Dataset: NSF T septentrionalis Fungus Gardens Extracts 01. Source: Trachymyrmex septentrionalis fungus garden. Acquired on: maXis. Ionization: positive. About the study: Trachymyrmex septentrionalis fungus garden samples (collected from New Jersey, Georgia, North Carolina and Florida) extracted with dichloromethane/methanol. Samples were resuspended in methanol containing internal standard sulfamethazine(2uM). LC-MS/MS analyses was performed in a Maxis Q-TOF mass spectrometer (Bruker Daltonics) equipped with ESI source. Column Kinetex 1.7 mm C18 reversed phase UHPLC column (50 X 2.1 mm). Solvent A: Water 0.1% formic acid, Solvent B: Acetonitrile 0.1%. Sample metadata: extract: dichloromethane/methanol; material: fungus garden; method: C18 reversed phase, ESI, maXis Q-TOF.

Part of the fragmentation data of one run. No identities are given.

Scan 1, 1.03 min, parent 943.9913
[943.9868, 999]
[839.0350, 102]
[792.9347, 86]
[747.7084, 85]
[729.8760, 129]
[711.9328, 87]
[697.0215, 98]
[669.8792, 116]
[637.1502, 79]
[622.4410, 145]
[559.8826, 154]
[547.1064, 112]
[456.2679, 158]
[403.4839, 115]
[376.9530, 90]
[364.0928, 84]
[327.1595, 111]
[238.1169, 99]

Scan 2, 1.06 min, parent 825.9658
[825.9632, 999]
[822.0273, 104]
[790.1134, 74]
[788.7853, 62]
[726.0155, 101]
[695.9513, 95]
[638.3954, 154]
[636.9193, 74]
[603.9951, 107]
[595.4354, 166]
[583.5221, 141]
[574.0078, 57]
[550.0394, 213]
[532.9941, 71]
[530.8121, 71]
[497.9219, 74]
[453.9444, 97]
[451.9200, 134]

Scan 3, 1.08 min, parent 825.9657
[825.9603, 999]
[824.0075, 69]
[823.0579, 63]
[822.0126, 196]
[799.9800, 76]
[694.9636, 81]
[693.9384, 69]
[639.4325, 85]
[624.9827, 68]
[613.1006, 67]
[585.9171, 114]
[561.9210, 64]
[455.4748, 88]
[427.2257, 67]
[404.3852, 83]
[321.9068, 95]
[235.0554, 115]
[183.9099, 96]

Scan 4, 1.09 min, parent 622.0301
[622.0313, 999]
[596.2625, 67]
[580.0645, 74]
[558.0189, 99]
[544.0331, 80]
[540.0094, 277]
[499.0503, 123]
[478.0067, 149]
[406.9028, 80]
[388.0006, 77]
[384.9856, 70]
[339.2147, 72]
[323.0873, 98]
[296.8972, 65]
[289.9419, 95]
[266.1588, 88]
[257.0710, 98]
[249.0755, 99]

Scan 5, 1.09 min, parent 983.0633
[944.0172, 203]
[923.0022, 271]
[922.0219, 999]
[898.0458, 91]
[827.9246, 133]
[792.0441, 97]
[770.7986, 121]
[732.0070, 94]
[713.0969, 110]
[697.5428, 154]
[676.9818, 90]
[469.0741, 96]
[411.2380, 103]
[383.0283, 113]
[341.0193, 100]
[278.1129, 96]
[239.1252, 86]
[227.0401, 131]

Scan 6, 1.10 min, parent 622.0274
[622.0233, 999]
[592.0663, 72]
[578.9860, 86]
[574.0164, 80]
[540.0129, 378]
[501.0566, 93]
[491.9746, 75]
[477.9850, 152]
[439.0458, 131]
[430.9614, 80]
[415.9803, 87]
[411.0308, 75]
[395.0525, 81]
[387.0477, 106]
[374.0447, 83]
[370.1141, 95]
[337.0962, 77]
[321.1689, 77]

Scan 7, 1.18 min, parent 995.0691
[924.0176, 130]
[923.0244, 281]
[922.6525, 165]
[922.0051, 999]
[921.8491, 118]
[902.0303, 152]
[767.1033, 118]
[725.8167, 123]
[701.3843, 167]
[682.1072, 123]
[636.0251, 114]
[632.9707, 134]
[626.9647, 112]
[623.5630, 151]
[485.5701, 132]
[468.0075, 173]
[438.5376, 116]
[404.0277, 112]

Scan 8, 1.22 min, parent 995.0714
[949.9960, 121]
[927.0667, 110]
[923.0148, 329]
[922.0087, 999]
[781.0430, 147]
[757.4991, 144]
[757.1391, 104]
[721.4598, 138]
[712.2294, 198]
[693.1248, 149]
[663.9526, 110]
[612.0333, 160]
[557.2504, 155]
[511.2108, 204]
[510.7387, 151]
[505.2241, 168]
[415.1296, 128]
[301.0316, 142]

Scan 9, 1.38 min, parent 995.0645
[924.0327, 119]
[923.0299, 190]
[922.0048, 999]
[827.8944, 149]
[801.0842, 113]
[789.9857, 107]
[727.5222, 147]
[711.9310, 102]
[704.9713, 110]
[703.9397, 156]
[687.1290, 98]
[686.9762, 121]
[538.9633, 176]
[510.5179, 162]
[461.8024, 107]
[441.0551, 121]
[381.0309, 170]
[365.0135, 119]

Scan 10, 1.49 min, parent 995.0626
[925.0030, 108]
[923.0237, 222]
[922.0076, 999]
[912.1301, 96]
[780.2272, 111]
[764.7430, 93]
[746.5787, 151]
[712.7582, 122]
[709.0882, 178]
[684.8894, 101]
[622.5508, 132]
[606.1887, 143]
[502.7185, 114]
[483.9146, 103]
[465.9162, 94]
[453.1760, 90]
[409.2153, 96]
[269.1320, 135]

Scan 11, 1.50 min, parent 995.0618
[923.0349, 443]
[922.9933, 126]
[922.0074, 999]
[897.5236, 112]
[877.1975, 105]
[854.8321, 101]
[789.0963, 101]
[774.9785, 149]
[769.9545, 128]
[706.4055, 166]
[676.7563, 106]
[656.6816, 99]
[580.9659, 126]
[538.5013, 118]
[516.9814, 161]
[441.5335, 103]
[417.1308, 163]
[383.0025, 180]

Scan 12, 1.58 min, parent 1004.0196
[944.9697, 265]
[943.9839, 999]
[898.8002, 135]
[848.9890, 109]
[828.6401, 120]
[805.0016, 111]
[794.8511, 126]
[791.9781, 122]
[788.9512, 139]
[766.5131, 192]
[740.9897, 111]
[690.4536, 211]
[485.8733, 135]
[441.1356, 128]
[418.0077, 144]
[391.2109, 146]
[323.0031, 128]
[317.2001, 130]

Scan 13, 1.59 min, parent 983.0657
[945.9740, 80]
[944.0165, 100]
[943.9816, 100]
[924.0609, 109]
[923.0411, 236]
[922.1159, 77]
[922.0128, 999]
[839.0213, 76]
[766.1753, 83]
[759.9020, 67]
[740.9637, 66]
[717.7752, 67]
[675.8354, 90]
[645.9540, 77]
[638.8707, 88]
[414.3080, 90]
[266.1028, 91]
[208.0570, 66]

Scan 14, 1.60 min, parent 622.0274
[622.0303, 999]
[541.0170, 114]
[540.0134, 132]
[535.1993, 113]
[514.7668, 146]
[477.0386, 113]
[473.0694, 125]
[422.0087, 151]
[374.9384, 128]
[367.7891, 153]
[365.0599, 121]
[356.1075, 123]
[342.9996, 123]
[342.1403, 123]
[329.0738, 121]
[298.0986, 147]
[283.1165, 123]
[243.0485, 127]

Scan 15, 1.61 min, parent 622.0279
[622.0286, 999]
[558.0225, 168]
[531.1169, 125]
[509.1337, 125]
[501.8075, 114]
[493.1008, 77]
[433.5306, 96]
[412.9600, 93]
[393.9818, 267]
[382.9709, 110]
[371.0365, 82]
[353.8621, 80]
[351.0723, 164]
[340.9267, 110]
[331.0820, 102]
[309.1400, 76]
[299.0630, 79]
[261.0984, 91]

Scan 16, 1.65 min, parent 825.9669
[825.9671, 999]
[823.0413, 76]
[822.0168, 122]
[783.0771, 62]
[747.0617, 82]
[649.9157, 72]
[620.0556, 58]
[586.8882, 73]
[565.4982, 59]
[549.2033, 64]
[542.0344, 66]
[510.8490, 75]
[404.1014, 65]
[370.8495, 71]
[323.1118, 58]
[301.0243, 99]
[296.1542, 75]
[269.0569, 62]

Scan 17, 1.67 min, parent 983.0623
[944.0037, 180]
[923.0118, 302]
[922.0087, 999]
[862.7593, 98]
[816.1047, 89]
[778.6293, 84]
[712.9936, 98]
[699.5339, 103]
[698.9442, 94]
[695.5411, 116]
[598.0991, 128]
[593.5443, 95]
[468.0060, 116]
[463.0113, 104]
[382.0209, 95]
[299.0618, 99]
[281.1387, 98]
[209.1170, 102]

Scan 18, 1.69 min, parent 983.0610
[924.0136, 70]
[923.0638, 86]
[923.0005, 327]
[922.0139, 999]
[860.8904, 98]
[820.9045, 104]
[737.4492, 81]
[717.2722, 76]
[709.0059, 76]
[694.7294, 72]
[634.6795, 64]
[621.9568, 67]
[613.0176, 94]
[598.9515, 72]
[455.4962, 124]
[437.7746, 73]
[375.0396, 76]
[360.0287, 65]

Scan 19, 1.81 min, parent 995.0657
[923.0462, 103]
[922.9999, 228]
[922.0089, 999]
[919.5526, 124]
[864.0405, 106]
[846.0342, 140]
[815.1426, 134]
[804.9197, 93]
[787.0373, 127]
[782.7036, 106]
[780.8401, 136]
[740.1856, 97]
[715.5628, 127]
[696.0374, 99]
[654.9579, 99]
[521.8283, 195]
[442.4884, 121]
[433.4842, 97]

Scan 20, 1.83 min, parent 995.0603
[923.0139, 218]
[922.3958, 86]
[922.0067, 999]
[860.6515, 81]
[812.3823, 85]
[786.9490, 74]
[743.3260, 93]
[740.9645, 75]
[738.7979, 85]
[638.8128, 103]
[604.0892, 74]
[542.5135, 75]
[541.9894, 88]
[502.3822, 104]
[480.4711, 128]
[463.9380, 162]
[391.0654, 91]
[383.9101, 86]

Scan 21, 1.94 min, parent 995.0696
[950.2523, 205]
[923.0116, 394]
[922.0219, 999]
[866.9376, 120]
[826.9914, 118]
[792.8547, 172]
[785.8360, 181]
[785.0010, 139]
[740.4441, 157]
[736.9522, 141]
[718.0426, 130]
[714.9792, 130]
[692.3822, 196]
[662.9066, 131]
[586.9344, 117]
[565.9532, 166]
[461.8902, 189]
[447.0935, 130]

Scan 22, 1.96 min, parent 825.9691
[825.9697, 999]
[822.0403, 122]
[772.1987, 80]
[682.8899, 74]
[681.1193, 79]
[646.8523, 97]
[644.9456, 81]
[641.0432, 72]
[594.8907, 93]
[589.0872, 69]
[545.9932, 71]
[513.8508, 69]
[491.0660, 74]
[486.9719, 74]
[458.9409, 70]
[429.0342, 133]
[426.9460, 99]
[235.0907, 72]

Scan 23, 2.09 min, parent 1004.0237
[944.9874, 173]
[943.9995, 999]
[927.9224, 136]
[921.9982, 238]
[885.8796, 118]
[793.0444, 187]
[778.2077, 100]
[735.8135, 131]
[698.8654, 115]
[691.5723, 128]
[683.8779, 132]
[676.8549, 115]
[612.9668, 112]
[496.0068, 158]
[480.4737, 119]
[369.9612, 170]
[369.1260, 147]
[277.0655, 123]

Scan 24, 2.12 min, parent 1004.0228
[944.9894, 129]
[943.9907, 999]
[922.0042, 82]
[838.8818, 121]
[816.8437, 111]
[811.9679, 74]
[736.1711, 83]
[709.9130, 110]
[698.9558, 79]
[602.9719, 109]
[590.7065, 119]
[473.9735, 88]
[402.9279, 79]
[393.2234, 94]
[312.9586, 123]
[293.1052, 83]
[288.9886, 132]
[225.1103, 142]

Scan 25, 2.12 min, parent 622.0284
[622.0303, 999]
[569.0117, 85]
[539.9982, 130]
[513.1042, 125]
[495.9960, 91]
[483.1322, 136]
[477.9704, 75]
[476.7879, 72]
[464.7604, 113]
[456.9994, 149]
[448.8475, 89]
[443.0157, 77]
[425.2413, 82]
[424.4648, 92]
[395.9694, 86]
[386.0084, 94]
[329.1708, 82]
[235.9498, 92]

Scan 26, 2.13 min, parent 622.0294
[622.0277, 999]
[601.3697, 48]
[558.0001, 58]
[538.8058, 75]
[518.9680, 84]
[515.8974, 68]
[478.9641, 45]
[456.9087, 58]
[413.8986, 92]
[398.7973, 103]
[347.0621, 131]
[335.1287, 86]
[329.9588, 58]
[315.0531, 86]
[309.1435, 64]
[274.9400, 64]
[245.9329, 70]
[205.0370, 87]

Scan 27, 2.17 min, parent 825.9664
[825.9616, 999]
[823.0137, 185]
[763.6744, 63]
[693.9691, 74]
[675.9965, 68]
[664.7117, 74]
[626.9398, 56]
[626.5151, 86]
[615.4678, 104]
[559.4326, 90]
[557.8499, 64]
[539.2269, 108]
[481.8309, 69]
[470.9580, 74]
[424.0376, 55]
[405.1924, 103]
[378.8788, 77]
[345.1102, 63]

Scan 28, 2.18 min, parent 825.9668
[825.9714, 999]
[823.1143, 106]
[823.0148, 88]
[650.8375, 90]
[639.0816, 98]
[628.8695, 121]
[625.8983, 95]
[581.0097, 85]
[544.5707, 106]
[529.9449, 123]
[488.0623, 141]
[478.1635, 88]
[465.2899, 108]
[441.4845, 101]
[369.0813, 100]
[339.1993, 91]
[333.9956, 106]
[309.1717, 121]

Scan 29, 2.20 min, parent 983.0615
[943.9905, 320]
[923.0217, 377]
[922.0862, 115]
[922.0082, 999]
[849.1111, 145]
[798.9102, 103]
[796.9886, 114]
[736.9275, 108]
[704.6806, 112]
[704.1242, 146]
[634.6508, 111]
[583.1740, 109]
[576.0811, 115]
[513.0952, 129]
[463.4804, 145]
[448.0396, 129]
[358.7972, 151]
[234.0892, 117]

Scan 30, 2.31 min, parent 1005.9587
[1005.9641, 999]
[944.0054, 518]
[921.9790, 152]
[847.0637, 137]
[820.5785, 116]
[779.0260, 162]
[776.7161, 142]
[708.7599, 119]
[667.9344, 112]
[659.0032, 132]
[656.0334, 174]
[551.6058, 132]
[495.9749, 111]
[488.5165, 126]
[309.0935, 122]
[266.1465, 132]
[241.9996, 124]
[195.0139, 126]

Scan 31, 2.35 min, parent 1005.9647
[1005.9675, 999]
[945.5005, 105]
[943.9973, 458]
[922.0405, 248]
[797.3923, 111]
[784.9397, 95]
[783.9153, 120]
[774.5228, 116]
[682.4393, 129]
[669.1429, 99]
[634.8884, 96]
[633.8933, 113]
[623.9705, 120]
[507.4976, 134]
[418.0685, 201]
[344.0022, 116]
[280.0882, 118]
[261.1299, 96]

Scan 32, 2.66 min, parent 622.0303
[622.0272, 999]
[583.6680, 162]
[552.0952, 121]
[540.0109, 328]
[526.1034, 142]
[511.1298, 134]
[509.1024, 150]
[469.0134, 248]
[453.1659, 148]
[433.9996, 119]
[416.9565, 160]
[372.0639, 146]
[336.9879, 130]
[314.0951, 144]
[259.0768, 139]
[211.0247, 137]
[210.0756, 128]
[204.0414, 226]

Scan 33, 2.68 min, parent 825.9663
[825.9626, 999]
[822.0163, 212]
[817.2693, 100]
[770.2746, 91]
[711.1823, 109]
[605.9482, 110]
[603.1530, 125]
[581.9233, 138]
[574.5133, 96]
[550.6365, 90]
[543.2179, 87]
[522.1078, 132]
[452.9151, 148]
[432.9855, 96]
[432.0541, 106]
[411.1729, 98]
[399.1175, 87]
[237.1070, 87]

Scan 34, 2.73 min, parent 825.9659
[825.9650, 999]
[822.0112, 274]
[679.6427, 113]
[673.6311, 138]
[660.7365, 139]
[637.1235, 122]
[601.1069, 113]
[581.9140, 107]
[554.0634, 99]
[513.5191, 115]
[447.0006, 110]
[439.2275, 113]
[415.0849, 102]
[392.1194, 105]
[379.1391, 110]
[368.1996, 145]
[321.0842, 131]
[301.0632, 94]

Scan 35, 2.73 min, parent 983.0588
[943.9812, 153]
[922.0018, 999]
[864.1441, 106]
[770.9799, 111]
[747.1753, 161]
[715.0622, 161]
[703.1311, 171]
[681.0467, 116]
[616.0934, 106]
[599.1548, 106]
[585.2442, 110]
[523.0599, 166]
[440.1147, 146]
[402.0327, 141]
[316.0927, 148]
[303.2258, 163]
[293.1052, 118]
[212.1022, 126]

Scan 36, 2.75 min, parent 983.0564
[957.4680, 114]
[947.3765, 112]
[943.9765, 165]
[923.0140, 221]
[922.0067, 999]
[872.0524, 148]
[717.0318, 128]
[714.8713, 157]
[654.9935, 107]
[624.7639, 120]
[624.0883, 112]
[542.0876, 111]
[517.9899, 107]
[418.0542, 123]
[412.2317, 111]
[329.2187, 143]
[250.8776, 165]
[193.0684, 197]

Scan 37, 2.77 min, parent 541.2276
[541.2247, 999]
[535.1192, 72]
[489.1458, 74]
[453.9464, 120]
[451.9898, 77]
[410.9952, 86]
[395.4812, 146]
[377.9779, 87]
[345.2023, 78]
[342.0585, 72]
[329.1422, 77]
[323.1254, 105]
[303.1130, 85]
[287.0572, 90]
[277.0435, 86]
[238.9272, 107]
[222.1376, 87]
[219.1114, 92]

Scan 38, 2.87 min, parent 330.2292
[330.2248, 999]
[324.0598, 389]
[285.2066, 483]
[270.1508, 525]
[267.1948, 483]
[265.0648, 372]
[257.1158, 288]
[254.0555, 770]
[253.0860, 584]
[252.0625, 584]
[246.1886, 737]
[242.1833, 593]
[229.0712, 643]
[200.1202, 694]
[198.1032, 881]
[185.0929, 440]

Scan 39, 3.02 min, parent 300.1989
[285.2808, 132]
[267.1120, 201]
[266.0773, 142]
[263.1351, 123]
[251.1480, 189]
[246.1545, 171]
[242.1445, 134]
[236.0798, 236]
[228.1212, 224]
[222.1102, 130]
[221.1174, 234]
[217.1248, 193]
[216.1208, 563]
[209.1095, 177]
[202.1096, 999]
[201.9705, 140]
[186.1186, 179]
[185.1286, 179]

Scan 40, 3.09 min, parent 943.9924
[944.0063, 999]
[922.0004, 133]
[901.9904, 201]
[875.2164, 130]
[806.0820, 122]
[740.7629, 175]
[668.0043, 144]
[662.0854, 147]
[657.9709, 121]
[631.6482, 156]
[620.9858, 149]
[570.1522, 143]
[530.2449, 140]
[487.0618, 119]
[481.5432, 124]
[480.4853, 131]
[455.1783, 170]
[350.2010, 122]

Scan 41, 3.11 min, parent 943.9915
[943.9949, 999]
[937.1053, 101]
[902.0004, 116]
[866.3372, 107]
[826.2239, 83]
[788.5645, 88]
[774.0109, 124]
[728.0042, 96]
[683.1924, 87]
[658.0405, 86]
[634.9665, 103]
[598.5786, 105]
[571.6528, 88]
[565.0740, 93]
[521.1848, 89]
[473.2415, 101]
[451.4817, 83]
[311.9641, 109]

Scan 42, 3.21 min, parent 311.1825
[311.1832, 999]
[291.1223, 110]
[288.0587, 84]
[267.0270, 143]
[255.1717, 94]
[251.0496, 84]
[246.1107, 123]
[238.0295, 48]
[232.1062, 182]
[204.1015, 127]
[186.1017, 107]

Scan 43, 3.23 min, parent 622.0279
[622.0318, 999]
[611.5826, 108]
[568.1198, 136]
[540.0054, 188]
[531.0071, 94]
[521.1639, 182]
[464.9884, 110]
[457.2259, 74]
[444.3495, 94]
[405.0170, 145]
[391.1628, 77]
[390.1246, 99]
[340.1595, 80]
[309.1641, 85]
[289.9381, 91]
[259.1252, 97]
[236.0237, 111]
[228.0741, 78]

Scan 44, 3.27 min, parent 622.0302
[622.0274, 999]
[558.0345, 131]
[540.0070, 182]
[513.0460, 124]
[492.2660, 134]
[475.9934, 166]
[466.1812, 189]
[446.9640, 160]
[442.1360, 144]
[406.1005, 137]
[348.0162, 166]
[343.1029, 169]
[331.1680, 131]
[330.9927, 159]
[292.9983, 157]
[232.0309, 131]
[209.1130, 125]
[191.0259, 132]

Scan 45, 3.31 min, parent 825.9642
[823.4298, 686]
[822.0118, 872]
[772.0672, 725]
[714.1996, 999]
[616.9238, 794]
[597.9583, 911]
[532.2171, 666]
[525.3561, 676]
[497.0992, 813]
[481.1468, 754]
[466.0770, 784]
[451.1580, 921]
[381.1833, 695]
[379.1770, 921]
[377.0472, 784]
[366.1861, 774]
[361.2208, 989]
[317.1869, 686]

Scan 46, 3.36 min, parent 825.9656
[825.9714, 999]
[824.4327, 139]
[823.0214, 117]
[726.1311, 117]
[632.4975, 160]
[564.1616, 159]
[551.1172, 123]
[522.2069, 119]
[469.9158, 117]
[459.2101, 119]
[431.1668, 159]
[389.1346, 121]
[384.0981, 168]
[382.1493, 160]
[377.2341, 130]
[369.1260, 140]
[327.1763, 143]
[321.1681, 117]

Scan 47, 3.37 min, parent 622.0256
[622.0255, 999]
[606.2750, 143]
[593.2482, 128]
[571.2317, 108]
[540.0030, 170]
[476.1312, 97]
[468.1706, 149]
[456.9361, 107]
[433.9880, 106]
[414.1407, 149]
[407.1378, 103]
[393.9695, 143]
[341.1712, 122]
[340.1016, 114]
[306.1706, 101]
[258.1234, 139]
[255.1531, 114]
[235.1263, 97]

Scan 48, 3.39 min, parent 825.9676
[825.9659, 999]
[822.0137, 195]
[749.8180, 131]
[664.4985, 232]
[602.6017, 129]
[552.0079, 152]
[549.8025, 226]
[524.9230, 138]
[497.0727, 140]
[493.1649, 156]
[430.0493, 140]
[423.0635, 131]
[403.1413, 149]
[395.2430, 202]
[377.2324, 149]
[323.1030, 203]
[271.0920, 140]
[193.0828, 133]

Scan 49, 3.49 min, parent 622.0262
[622.0320, 999]
[586.1671, 94]
[575.0663, 95]
[521.0678, 94]
[478.1095, 101]
[455.4997, 98]
[418.0133, 115]
[413.1936, 122]
[402.0439, 113]
[401.1092, 129]
[373.1372, 101]
[339.1378, 102]
[336.9490, 114]
[333.1357, 138]
[329.0239, 105]
[317.0555, 102]
[297.1669, 125]
[236.0971, 138]

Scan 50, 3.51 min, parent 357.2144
[355.1582, 143]
[339.2057, 133]
[328.0652, 119]
[324.2089, 119]
[323.0940, 117]
[306.1643, 114]
[261.1149, 198]
[259.1864, 136]
[259.0980, 151]
[255.0863, 120]
[244.0979, 125]
[237.0497, 127]
[216.1192, 999]
[213.0900, 135]
[207.1420, 139]
[202.1062, 349]
[199.0720, 135]
[196.1181, 145]

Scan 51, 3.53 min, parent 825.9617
[825.9638, 999]
[822.0049, 82]
[707.2285, 85]
[652.1932, 88]
[617.5117, 83]
[597.0934, 94]
[581.2036, 86]
[528.1419, 90]
[473.2101, 97]
[471.0893, 103]
[467.0690, 140]
[421.9671, 121]
[408.0833, 82]
[405.2005, 96]
[379.1689, 75]
[281.0071, 73]
[275.9362, 73]
[193.0798, 73]

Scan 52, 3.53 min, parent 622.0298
[622.0299, 999]
[616.5529, 146]
[540.0182, 189]
[492.1562, 181]
[478.9662, 181]
[473.1637, 174]
[458.2026, 162]
[450.0753, 158]
[437.1336, 164]
[431.2865, 166]
[420.2118, 178]
[407.1465, 205]
[374.1428, 197]
[338.1010, 178]
[334.1372, 172]
[319.0911, 207]
[302.9944, 189]
[263.0903, 209]

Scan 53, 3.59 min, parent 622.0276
[622.0261, 999]
[620.2555, 136]
[620.1987, 150]
[583.1959, 139]
[541.0917, 147]
[540.0029, 165]
[515.0869, 145]
[508.2657, 144]
[494.9878, 152]
[460.9667, 129]
[426.2130, 175]
[405.1205, 132]
[377.0175, 139]
[375.1758, 147]
[366.1811, 145]
[337.1040, 132]
[321.1458, 141]
[187.1053, 128]

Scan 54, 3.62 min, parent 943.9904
[943.9911, 999]
[902.0032, 130]
[883.8172, 90]
[851.0392, 88]
[797.6520, 99]
[779.1326, 95]
[743.6420, 115]
[617.2147, 102]
[594.0583, 91]
[584.6001, 107]
[582.1141, 91]
[577.0873, 90]
[516.2594, 92]
[491.2667, 90]
[451.4996, 108]
[427.2228, 103]
[397.1917, 88]
[368.0549, 121]

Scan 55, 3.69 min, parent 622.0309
[622.0222, 999]
[584.0966, 74]
[573.1447, 78]
[540.0143, 83]
[515.2385, 76]
[492.6539, 78]
[462.1308, 76]
[437.2287, 84]
[405.2055, 100]
[393.9855, 103]
[351.1050, 88]
[318.0699, 82]
[317.1769, 90]
[298.1077, 105]
[267.1700, 82]
[264.9375, 86]
[230.1451, 94]
[205.0428, 89]

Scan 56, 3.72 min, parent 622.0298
[622.0320, 999]
[547.2602, 140]
[540.0021, 234]
[524.0297, 154]
[507.1498, 151]
[489.1284, 131]
[463.0734, 130]
[438.8179, 128]
[421.1043, 152]
[354.0300, 167]
[337.1553, 140]
[313.1162, 202]
[301.8932, 144]
[267.0825, 127]
[267.0534, 133]
[254.1201, 140]
[239.1246, 154]
[183.0878, 164]

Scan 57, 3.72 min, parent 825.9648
[825.9660, 999]
[812.9451, 124]
[750.9428, 175]
[660.3452, 131]
[653.2135, 134]
[600.2755, 117]
[573.2181, 150]
[571.1383, 115]
[494.1093, 124]
[493.1656, 162]
[461.1820, 205]
[457.1466, 161]
[451.0594, 138]
[429.1553, 136]
[426.0975, 124]
[417.1691, 157]
[345.1123, 136]
[313.1585, 118]

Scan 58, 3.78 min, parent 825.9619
[825.9697, 999]
[822.0068, 151]
[821.9775, 140]
[789.3769, 186]
[667.1932, 171]
[663.1828, 142]
[651.6926, 149]
[624.2332, 149]
[599.6534, 187]
[553.5504, 136]
[542.3168, 138]
[499.1797, 138]
[458.9717, 155]
[441.1512, 144]
[389.0923, 151]
[363.0526, 191]
[321.0140, 158]
[265.1444, 200]

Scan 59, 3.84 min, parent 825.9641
[825.9653, 999]
[822.0424, 105]
[822.0049, 105]
[693.1520, 106]
[688.8069, 149]
[671.6405, 119]
[648.0060, 137]
[641.1524, 115]
[636.3096, 140]
[618.5815, 109]
[583.6503, 166]
[548.3646, 152]
[523.2727, 129]
[523.0464, 135]
[461.2048, 137]
[362.9825, 103]
[319.1066, 135]
[300.0745, 105]

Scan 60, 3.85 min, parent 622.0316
[622.0271, 999]
[540.0082, 148]
[477.9969, 146]
[467.1019, 71]
[455.9942, 74]
[454.0032, 82]
[393.9718, 112]
[379.1703, 90]
[359.2513, 73]
[353.9475, 89]
[295.1899, 83]
[278.1062, 92]
[261.0654, 85]
[255.1813, 86]
[255.0888, 96]
[237.1121, 94]
[191.0702, 80]
[186.1238, 79]

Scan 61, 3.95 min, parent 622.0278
[622.0269, 999]
[573.2695, 121]
[561.1833, 143]
[558.9745, 148]
[540.0010, 122]
[482.1092, 130]
[440.6560, 255]
[393.9675, 232]
[364.1413, 153]
[335.2209, 126]
[332.0798, 159]
[270.1158, 161]
[257.1150, 138]
[244.0691, 167]
[231.1401, 162]
[231.1014, 119]
[196.0534, 119]
[180.1276, 134]

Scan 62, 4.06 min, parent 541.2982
[541.2980, 999]
[539.3263, 110]
[538.3058, 128]
[503.0905, 110]
[497.9987, 108]
[485.1950, 107]
[472.9654, 123]
[398.0796, 110]
[359.0563, 141]
[341.2445, 103]
[332.0428, 140]
[298.0417, 120]
[297.0217, 136]
[266.1617, 102]
[243.1013, 117]
[240.0379, 110]
[233.1169, 112]
[225.1186, 102]

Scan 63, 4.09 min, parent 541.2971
[541.2990, 999]
[538.2308, 174]
[524.1575, 124]
[492.9330, 138]
[463.1832, 140]
[462.3039, 215]
[451.4954, 135]
[413.2669, 278]
[406.1904, 122]
[380.0980, 145]
[357.1242, 135]
[346.1640, 152]
[288.2016, 118]
[277.1185, 152]
[259.0910, 140]
[239.0628, 156]
[221.1137, 140]
[187.1425, 147]

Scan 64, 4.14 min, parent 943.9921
[943.9927, 999]
[883.4108, 92]
[883.2883, 120]
[842.2400, 103]
[808.3069, 94]
[765.6238, 136]
[627.4366, 116]
[607.2974, 106]
[575.2728, 214]
[549.0748, 104]
[529.2676, 106]
[517.1291, 117]
[498.4970, 102]
[485.0987, 123]
[451.4875, 99]
[430.2759, 104]
[381.0590, 90]
[330.9789, 106]

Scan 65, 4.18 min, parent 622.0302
[622.0239, 999]
[608.1141, 163]
[604.8409, 166]
[603.2841, 157]
[583.3280, 155]
[563.3198, 170]
[558.6614, 192]
[558.0192, 256]
[540.0123, 307]
[527.2656, 181]
[488.2021, 154]
[472.0140, 157]
[440.0573, 209]
[423.0327, 168]
[391.1585, 198]
[380.0030, 214]
[271.1704, 146]
[198.1470, 150]

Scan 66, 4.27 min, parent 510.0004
[508.2941, 735]
[507.2917, 999]
[481.4811, 173]
[445.2430, 118]
[419.3023, 168]
[409.6707, 150]
[395.4846, 194]
[393.2918, 180]
[367.0782, 127]
[361.2384, 150]
[355.0887, 197]
[329.1365, 126]
[288.0484, 118]
[261.1817, 164]
[236.0979, 154]
[205.1910, 118]
[200.1467, 148]
[197.1343, 137]

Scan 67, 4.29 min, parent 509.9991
[508.2943, 546]
[507.3020, 999]
[453.2954, 359]
[442.4915, 486]
[440.2248, 614]
[433.4927, 475]
[403.1713, 385]
[399.1943, 367]
[386.4773, 558]
[369.2502, 352]
[349.1838, 393]
[334.9697, 441]
[331.1954, 404]
[330.2736, 468]
[319.1172, 441]
[312.9714, 329]
[274.1497, 370]
[235.1506, 355]

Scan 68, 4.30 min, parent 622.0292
[622.0263, 999]
[573.3374, 139]
[564.3453, 144]
[557.0975, 139]
[540.0128, 182]
[508.1010, 138]
[490.1095, 143]
[482.0777, 139]
[455.1358, 155]
[439.2114, 139]
[395.1102, 187]
[391.1378, 148]
[330.2789, 162]
[316.1603, 139]
[308.1200, 139]
[264.0342, 196]
[208.1502, 138]
[178.0834, 138]

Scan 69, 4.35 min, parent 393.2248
[393.2277, 999]
[391.2106, 96]
[375.2072, 66]
[371.1797, 102]
[340.2177, 94]
[284.0433, 127]
[281.1842, 81]
[280.8642, 100]
[268.1098, 94]
[238.1763, 100]
[231.1000, 168]
[230.1670, 97]
[229.0527, 93]
[217.0268, 75]
[213.1658, 122]
[212.1123, 134]
[204.9474, 87]
[177.0923, 143]

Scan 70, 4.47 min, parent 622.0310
[622.0288, 999]
[605.2579, 121]
[549.1959, 108]
[543.1264, 105]
[541.1682, 118]
[539.9908, 121]
[503.3186, 109]
[473.1676, 128]
[442.1263, 137]
[399.2697, 109]
[393.1141, 106]
[334.1726, 106]
[332.0379, 127]
[319.1522, 128]
[318.1170, 113]
[260.1501, 145]
[247.1676, 104]
[197.9864, 156]

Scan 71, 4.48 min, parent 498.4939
[453.2771, 980]
[437.1733, 742]
[436.1954, 999]
[434.1986, 752]
[423.4777, 942]
[421.1159, 771]
[369.1704, 856]
[357.2740, 971]
[331.0728, 771]
[319.0779, 780]
[302.0642, 799]
[293.2231, 713]
[283.1598, 675]
[257.0960, 809]
[252.9648, 989]
[251.1433, 809]
[233.1212, 733]
[178.0924, 923]

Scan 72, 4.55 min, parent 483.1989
[464.1974, 185]
[419.2810, 201]
[393.3105, 201]
[347.1942, 187]
[329.2021, 174]
[320.0818, 155]
[279.0819, 158]
[269.1140, 373]
[269.0073, 226]
[247.1349, 190]
[246.0851, 180]
[238.0814, 212]
[237.0747, 999]
[219.1320, 151]
[211.1147, 188]
[201.1232, 151]
[193.0769, 208]
[185.1328, 169]

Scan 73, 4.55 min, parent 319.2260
[317.1977, 88]
[317.0557, 88]
[299.2107, 116]
[288.0459, 127]
[274.1900, 118]
[271.1304, 76]
[265.2050, 113]
[253.2009, 69]
[250.0343, 109]
[236.1012, 80]
[215.0663, 358]
[214.1682, 112]
[211.1500, 218]
[209.1383, 103]
[195.1267, 84]
[190.0584, 181]
[189.0528, 999]
[176.0413, 98]

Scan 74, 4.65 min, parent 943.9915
[943.9997, 999]
[886.0410, 138]
[850.0174, 144]
[838.2056, 147]
[741.8088, 139]
[738.1867, 182]
[724.0676, 167]
[705.3224, 139]
[631.3065, 136]
[594.3148, 139]
[517.0035, 149]
[497.2003, 162]
[487.2029, 181]
[451.4963, 220]
[420.1350, 136]
[418.0855, 207]
[408.2075, 186]
[388.1689, 154]
